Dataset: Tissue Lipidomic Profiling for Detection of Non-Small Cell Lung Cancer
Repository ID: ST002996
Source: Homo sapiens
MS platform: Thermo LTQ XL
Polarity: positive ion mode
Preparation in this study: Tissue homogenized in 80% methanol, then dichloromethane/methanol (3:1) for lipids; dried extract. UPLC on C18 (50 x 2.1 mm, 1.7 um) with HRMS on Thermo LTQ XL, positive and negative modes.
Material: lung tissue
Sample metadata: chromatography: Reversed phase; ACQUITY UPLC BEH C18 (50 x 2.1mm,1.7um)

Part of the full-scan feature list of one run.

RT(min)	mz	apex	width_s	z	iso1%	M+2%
14.89	842.722	4.6e6	9	-	-	-
14.89	943.815	2.4e6	31	-	-	-
14.89	966.784	2.3e6	10	-	-	-
14.89	597.487	1.9e6	19	1	48	-
14.89	1096.867	1.2e6	10	1	93	-
14.91	908.743	1.9e6	8	-	-	-
14.91	1140.894	1.8e6	12	1	89	-
14.91	864.762	1.7e6	40	-	-	-
14.91	523.378	1.5e6	9	-	-	-
14.91	739.566	1.3e6	8	-	-	-
14.91	395.367	1.3e6	10	-	-	-
14.91	331.190	1.3e6	7	-	-	-
14.91	373.237	1.2e6	9	-	-	-
14.91	154.062	1.2e6	7	-	-	-
14.91	217.195	1.1e6	13	-	-	-
14.91	431.352	9.9e5	24	-	-	-
14.91	205.195	8.6e5	7	-	-	-
14.91	191.179	8.5e5	12	-	-	-
14.91	1166.908	8.4e5	9	-	-	-
14.91	543.493	7.5e5	31	-	-	-
14.95	921.745	8.8e6	8	1	85	-
14.95	572.576	5.9e6	9	1	44	-
14.95	901.646	4.1e6	8	1	67	33
14.95	467.315	3.6e6	8	-	-	-
14.95	535.378	2.7e6	8	1	35	-
14.95	713.550	2.7e6	8	1	64	-
14.95	671.503	2.5e6	7	1	55	-
14.95	603.440	2.4e6	8	1	55	-
14.95	781.612	2.3e6	8	1	63	-
14.95	645.487	2.1e6	7	-	-	-
14.95	399.253	2.0e6	7	-	-	-
14.95	455.315	1.9e6	8	-	-	-
14.95	577.425	1.9e6	7	-	-	-
14.95	441.300	1.7e6	7	-	-	-
14.95	907.730	1.7e6	8	-	-	-
14.95	509.362	1.7e6	8	-	-	-
14.95	182.057	1.6e6	7	-	-	-
14.95	237.112	1.6e6	8	-	-	-
14.95	659.503	1.4e6	7	-	-	-
14.95	177.164	1.4e6	10	-	-	-
14.95	149.132	1.2e6	20	-	-	-
14.95	591.441	1.2e6	8	-	-	-
14.95	271.242	1.2e6	32	-	-	-
14.95	163.148	1.1e6	15	-	-	-
14.95	327.304	1.0e6	8	-	-	-
14.95	259.242	1.0e6	15	-	-	-
14.95	948.777	1.0e6	9	1	92	-
14.95	727.565	1.0e6	9	-	-	-
14.95	974.838	9.7e5	10	-	-	-
14.95	752.675	9.6e5	20	-	-	-
14.95	189.164	8.2e5	13	-	-	-
14.95	151.075	7.9e5	6	-	-	-
14.95	245.226	7.6e5	25	-	-	-
14.95	463.430	7.0e5	8	-	-	-
14.95	145.101	6.8e5	62	-	-	-
14.97	1034.815	7.9e6	8	1	64	23
14.97	1023.889	6.8e6	16	1	90	35
14.97	842.698	5.7e6	5	1	50	-
14.97	406.329	3.0e6	27	1	29	-
14.97	681.695	2.6e6	7	-	-	-
14.97	899.711	2.2e6	8	-	-	-
14.97	860.742	1.9e6	13	1	51	-
14.97	996.329	1.4e6	9	-	-	-
14.97	203.179	1.1e6	28	-	-	-
14.97	995.330	1.0e6	9	-	-	-
14.97	1082.892	1.0e6	16	-	-	-
14.97	616.603	9.3e5	34	-	-	-
14.97	128.062	7.7e5	8	-	-	-
14.97	205.086	7.7e5	69	-	-	-
14.99	984.799	7.8e6	7	1	61	20
14.99	605.550	7.4e6	27	1	44	14
14.99	1041.898	3.9e6	14	1	79	37
14.99	579.535	3.7e6	12	1	42	-
14.99	1128.315	3.7e6	7	1	102	105
14.99	766.649	2.5e6	9	1	51	-
14.99	957.826	1.4e6	19	-	-	-
14.99	415.357	8.1e5	53	-	-	-
15.00	1032.820	5.9e6	8	1	69	-
15.00	1058.835	5.3e6	8	1	62	25
15.00	623.503	5.0e6	8	1	50	-
15.00	656.646	1.5e6	10	1	52	-
15.00	724.717	1.0e6	15	-	-	-
15.00	609.540	9.3e5	17	-	-	-
15.00	1024.845	8.0e5	5	-	-	-
15.00	945.770	7.1e5	8	-	-	-
15.00	413.341	7.1e5	28	-	-	-
15.02	573.487	6.0e6	20	1	43	-
15.02	1010.814	3.9e6	8	1	73	-
15.02	944.826	1.7e6	38	1	65	-
15.02	778.690	1.2e6	20	1	70	-
15.02	940.802	1.2e6	24	-	-	-
15.02	627.552	1.1e6	24	1	60	-
15.02	684.629	9.9e5	5	-	-	-
15.02	1068.870	8.7e5	19	-	-	-
15.02	614.573	7.0e5	32	-	-	-
15.02	1006.802	6.9e5	8	-	-	-
15.04	1122.882	2.5e6	18	1	94	-
15.04	694.612	1.6e6	9	-	-	-
15.04	725.682	1.0e6	36	-	-	-
15.04	928.767	7.4e5	8	-	-	-
